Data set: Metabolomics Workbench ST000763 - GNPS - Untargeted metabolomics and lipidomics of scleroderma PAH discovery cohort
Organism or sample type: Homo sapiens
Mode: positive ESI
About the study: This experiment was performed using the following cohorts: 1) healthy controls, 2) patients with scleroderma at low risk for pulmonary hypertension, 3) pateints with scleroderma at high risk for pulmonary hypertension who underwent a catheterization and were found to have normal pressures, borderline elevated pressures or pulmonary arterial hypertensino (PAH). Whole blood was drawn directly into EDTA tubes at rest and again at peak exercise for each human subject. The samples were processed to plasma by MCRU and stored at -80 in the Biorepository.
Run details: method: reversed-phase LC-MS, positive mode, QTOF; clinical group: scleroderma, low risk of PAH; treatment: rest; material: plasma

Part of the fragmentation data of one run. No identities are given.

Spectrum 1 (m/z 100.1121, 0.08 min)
55.0554 100
83.0836 68
100.1091 52
53.0391 3

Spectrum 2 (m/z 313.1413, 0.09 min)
149.0223 100
91.0551 82
313.1445 43
205.0868 30
65.0413 3
296.2569 3
192.9243 2

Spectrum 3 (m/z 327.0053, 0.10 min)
327.0065 100
98.9848 97
250.9988 81
174.9917 78
153.0683 18
152.0594 13
100.1121 11
80.9725 9
146.9196 7
215.0283 7
310.1758 6
233.0337 5
228.1039 5
99.0434 5
151.0499 4
77.0391 4
229.1037 4
88.1137 3
83.0828 3

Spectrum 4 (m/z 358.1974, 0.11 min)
341.0933 100
256.9638 50
358.1970 12
152.0594 6
229.0405 4
165.0686 3
297.9947 3
313.1418 3
167.0863 3
341.1261 2
215.0280 2

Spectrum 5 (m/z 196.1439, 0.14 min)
154.9765 100
113.9505 96
196.1432 66
112.0494 21
69.9619 18
154.0965 18
71.9423 6
137.0433 5
179.1050 5
131.9617 4
178.1172 3
73.0310 3
137.1077 2
95.0269 2
179.0892 2
113.9868 2
110.9855 2
161.0786 2
93.0682 2

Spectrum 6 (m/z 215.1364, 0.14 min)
113.9505 100
154.9767 77
173.1275 44
215.1357 36
154.9326 25
131.0808 20
198.1308 14
174.0045 13
131.9605 12
89.0347 11
112.9248 10
173.0953 9
71.9408 8
69.9615 7
155.9978 7
196.9452 7
172.9412 7
127.0851 6
98.9749 6
157.0981 6
156.0831 5
113.0334 4
85.0386 4
110.9900 4
114.0394 3
141.9565 3
182.1050 3
155.0783 3
84.0790 3
180.0683 3
113.9861 3
123.0829 2
70.0675 2
212.9760 2
59.0647 2

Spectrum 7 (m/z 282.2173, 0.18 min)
180.9711 100
223.0972 27
161.9979 26
223.1315 18
199.1336 18
222.1262 16
240.1597 15
241.0257 13
265.1561 13
240.1277 11
221.9907 11
139.0083 11
181.0548 11
84.0786 11
181.0890 10
181.1244 10
224.0832 10
222.0499 9
237.1573 9
100.1081 8
264.1961 7
254.1754 7
180.1044 7
198.1162 7
139.0794 6
181.0040 6
137.0757 6
265.1823 6
265.2025 6
198.0783 6
139.0429 6
265.1178 6
195.1331 6
195.0967 5
127.0829 5
183.1451 5

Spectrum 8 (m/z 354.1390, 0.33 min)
131.0282 100
247.1070 31
189.0673 10
337.0984 10
59.0491 7
265.1170 4
171.0577 2

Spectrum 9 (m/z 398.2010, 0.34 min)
398.1987 100
131.0337 43
363.1528 28
320.1327 27
115.0389 24
231.1252 19
338.1448 19
321.1162 17
247.1161 16
173.0803 15
326.2014 13
59.0522 7
152.0666 6
189.0745 4
381.1531 4
289.1665 4
354.1928 4
380.1891 3
184.0625 2
380.1297 2
309.1732 2
171.0643 2
381.2550 2
363.2062 1
87.0456 1
308.1823 1
114.0565 1
252.0732 1
74.1092 1

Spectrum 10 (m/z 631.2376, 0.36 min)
631.2398 100
299.1396 35
466.9509 20
513.2112 20
244.9547 14
268.9971 13
302.9425 12
548.9503 12
490.9610 11
466.9201 11
284.9709 9
315.0952 8
512.2060 8
286.9723 7
408.9541 7
186.9966 6
220.9436 6
613.2207 6
202.9662 5
448.9801 5
571.0133 5
450.9825 5
300.9443 5
613.2402 4
138.9372 4
384.9138 4
453.1980 4
467.1034 4
399.1558 4
613.1029 3
253.0804 3
532.9860 3
464.9435 3
530.9819 3
571.1167 3
595.2169 3

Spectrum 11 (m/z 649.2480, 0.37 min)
649.2485 100
299.1392 26
301.1167 10
484.8832 8
566.9974 7
588.9728 6
429.1656 6
300.9426 6
631.2380 5
262.9236 5
284.9686 5
260.9292 5
531.2143 4
294.8713 4
484.9215 4
589.2480 4
286.9678 4
304.9519 3
218.9430 3
136.9382 3
445.1664 3
589.0928 3
551.2135 3
402.8919 3
112.8965 3
344.9760 3
402.9787 3
222.9803 3
447.0897 3
589.1452 3
387.0291 3
387.0043 3
302.9326 3
292.8741 3

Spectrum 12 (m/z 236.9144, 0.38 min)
138.9380 100
136.9399 50
236.9151 36

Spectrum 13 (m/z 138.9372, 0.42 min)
138.9394 100
94.9297 10
97.0771 10
56.0533 4
121.1013 1
56.0483 1

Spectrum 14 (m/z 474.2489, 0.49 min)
474.2542 100
88.0775 26
88.1136 13
387.1807 9
59.0633 3
105.0714 2
267.1221 1
415.2122 1
70.0672 1
121.0652 1
472.7365 1

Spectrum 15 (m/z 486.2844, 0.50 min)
486.2851 100
100.1137 65
387.1814 22
83.0874 8
105.0710 7
267.1231 3
121.0659 3
55.0577 2
484.7384 2

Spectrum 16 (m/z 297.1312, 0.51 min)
133.0647 100
279.2299 14
279.1273 12
105.0719 9
280.2172 8
198.1471 8
215.1186 6
279.1582 6
196.1471 6
195.9218 6
261.2185 5
241.1287 5
59.0647 5
237.1828 5
255.1385 5
181.0833 4
121.1039 4
279.1909 4
180.1387 4
145.1030 4
161.1306 3
154.0965 3
79.0565 3
151.0750 3
135.0878 3
255.1633 3
255.1103 3
248.9964 3
126.0690 3
125.1069 3
95.0852 3
135.1190 3
84.0805 3
215.1058 3
279.2013 3
197.1143 2

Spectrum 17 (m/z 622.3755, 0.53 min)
219.1735 100
430.1960 33
547.3090 24
437.1947 22
387.1686 16
100.1127 15
208.1361 12
208.1796 11
175.0640 10
309.1364 7
448.2114 6
604.3541 6
429.2009 6
409.1579 6
135.0803 6
324.0883 5
105.0693 5
150.0699 5
519.3167 5
404.2043 5
476.2590 4
547.3396 3
605.2430 3
564.3126 3
560.1093 3
299.1726 3
453.1830 3
119.0851 3
151.0782 3
415.1666 3
83.0882 3
297.1242 2
278.1304 2

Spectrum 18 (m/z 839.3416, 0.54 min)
453.1671 100
425.1361 31
839.3393 14

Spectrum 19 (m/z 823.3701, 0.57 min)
437.1934 100
409.1621 28
823.3663 27

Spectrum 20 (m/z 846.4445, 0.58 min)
415.2102 100
432.2370 49
846.4392 19
119.0856 13
281.1384 11
135.0805 5
397.2004 4
295.1177 4

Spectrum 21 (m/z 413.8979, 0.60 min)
100.1125 100
133.0666 86
119.0859 60
88.0826 33
129.0585 27

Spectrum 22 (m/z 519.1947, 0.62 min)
437.1929 100
519.1926 16
459.1765 4
478.1401 3
453.1608 3

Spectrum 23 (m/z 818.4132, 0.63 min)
415.2117 100
432.2382 44
387.1803 30
818.4135 29
119.0854 13
404.2079 12
281.1381 6
135.0800 4

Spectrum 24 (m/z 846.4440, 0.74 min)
415.2113 100
432.2384 24
846.4418 11
119.0856 9
281.1390 8
135.0805 3
397.2013 2

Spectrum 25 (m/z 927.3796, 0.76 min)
513.1792 100
927.3826 57
867.3626 56
453.1606 19
379.1063 2

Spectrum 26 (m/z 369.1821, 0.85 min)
313.1203 100
369.1839 67
257.0574 13
83.0518 10
173.0961 9
133.0652 7
227.0453 5
175.0133 5
145.1015 5
219.0997 4
158.0704 2

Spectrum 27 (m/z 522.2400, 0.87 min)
449.1495 100
393.0862 40
522.2393 19
505.2148 13
337.0252 10
260.9912 6
437.1947 5

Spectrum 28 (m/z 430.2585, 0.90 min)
133.0644 100
251.1277 79
430.2605 69
413.1960 30
279.1219 18
385.2006 12
88.1133 6
119.0869 5
263.1292 5
133.1002 4
395.1748 4
88.0775 3
129.0580 3
367.1907 3
395.1887 2
314.1368 2
100.1113 2
151.0745 2

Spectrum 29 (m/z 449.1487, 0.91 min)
449.1486 100
393.0845 91
337.0231 41
260.9914 8
431.3408 4
163.0125 3
175.0173 3
141.0715 3
147.1161 3
315.1017 2
431.3577 2
411.0954 2
389.3472 2

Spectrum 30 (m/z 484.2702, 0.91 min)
100.1134 100
251.1278 36
88.1134 29
133.0649 24
88.0772 18
431.3520 9
83.0873 9
467.3761 8
449.3601 7
385.2018 7
403.3567 6
413.3424 6
397.2014 6
119.0859 3
263.1295 3
55.0575 2

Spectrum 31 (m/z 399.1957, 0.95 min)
343.1309 100
399.1953 94
338.9654 36
119.0869 26
227.0492 13
256.9651 13
287.0661 13
299.1663 9
283.1131 7
175.0133 6
100.1137 5
235.1443 5
339.2143 5
199.0722 4
133.1049 4
220.1250 3
175.0588 3
101.0968 3
83.0537 2
101.1146 2

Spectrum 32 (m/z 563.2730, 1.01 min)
563.2723 100
503.3065 16
59.0620 9
441.3110 5
527.3095 4
503.2358 3
464.2193 3
546.3120 3
399.0072 3
267.1710 2
503.2212 2
519.2137 1
503.1682 1
441.0959 1
405.2863 1
546.0959 1
485.3084 1
268.1904 1
100.1142 1
59.0822 1
503.0036 1
485.2900 1
443.0902 1

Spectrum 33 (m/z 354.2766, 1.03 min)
88.1136 100
354.2765 37
267.1730 10
88.0764 7
98.9848 6
211.1099 4
155.0479 3

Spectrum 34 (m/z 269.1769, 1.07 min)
100.9891 100
98.9853 88
269.1797 65
213.1146 28
157.0505 19
156.0492 10
155.0465 9
212.1097 9
80.9755 7
210.1673 5
99.9901 4
233.2268 4
82.9808 4
186.9931 3
57.0733 3
123.1212 2
211.1068 2

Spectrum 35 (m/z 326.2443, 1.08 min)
267.1732 100
98.9857 64
59.0637 52
211.1079 36
155.0449 27
309.2107 17
133.0644 15
60.0650 10
60.0846 10
155.0541 5
277.1801 5
309.1471 4
88.1144 4
309.2362 4
240.1418 4
183.0792 3
273.1342 3
100.1106 3
224.1050 3
88.0775 3
309.2550 3
291.2448 3
249.1875 2
239.1394 2
225.0871 2
221.1196 2
119.0851 2
203.1003 2
105.0688 2
102.0893 2

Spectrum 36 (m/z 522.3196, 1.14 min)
184.0731 100
185.0757 44
186.0781 25
504.3361 18
449.1479 14
505.1747 11
124.9973 7
239.1402 6
100.1138 6
393.0856 6
256.1523 5
437.1947 3
413.1953 3
119.0820 3
291.1134 3
86.1006 2
166.0644 2

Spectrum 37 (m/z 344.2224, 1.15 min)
327.0780 100
344.2221 75
327.0088 32
250.9997 20
135.0444 19
98.9840 16
174.9904 16
327.2005 9
299.1713 8
222.1828 5
242.9799 5
159.1188 4
233.0350 3
215.0329 3
309.1762 3
152.0595 3
86.0958 3
215.0213 3
157.0984 3
309.2809 3
327.2439 2
251.0487 2
153.0689 2
133.0891 2

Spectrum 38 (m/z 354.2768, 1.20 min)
88.1136 100
354.2772 55
267.1726 14
88.0772 13
211.1090 5
98.9855 5
155.0470 3

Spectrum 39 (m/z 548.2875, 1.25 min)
548.2801 100
449.1866 52
184.0723 44
505.2312 36
243.0180 10
100.1136 6
487.2203 6
475.1276 4
531.1885 2
407.2545 2
425.2659 2
361.0887 2
445.2356 2
417.1650 2
117.0117 2
475.1069 1
213.0084 1
86.0955 1
83.0849 1
531.2095 1
124.9981 1
385.2682 1
147.0214 1

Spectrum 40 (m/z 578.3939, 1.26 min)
520.3404 100
184.0733 16
578.3925 14
502.3292 6
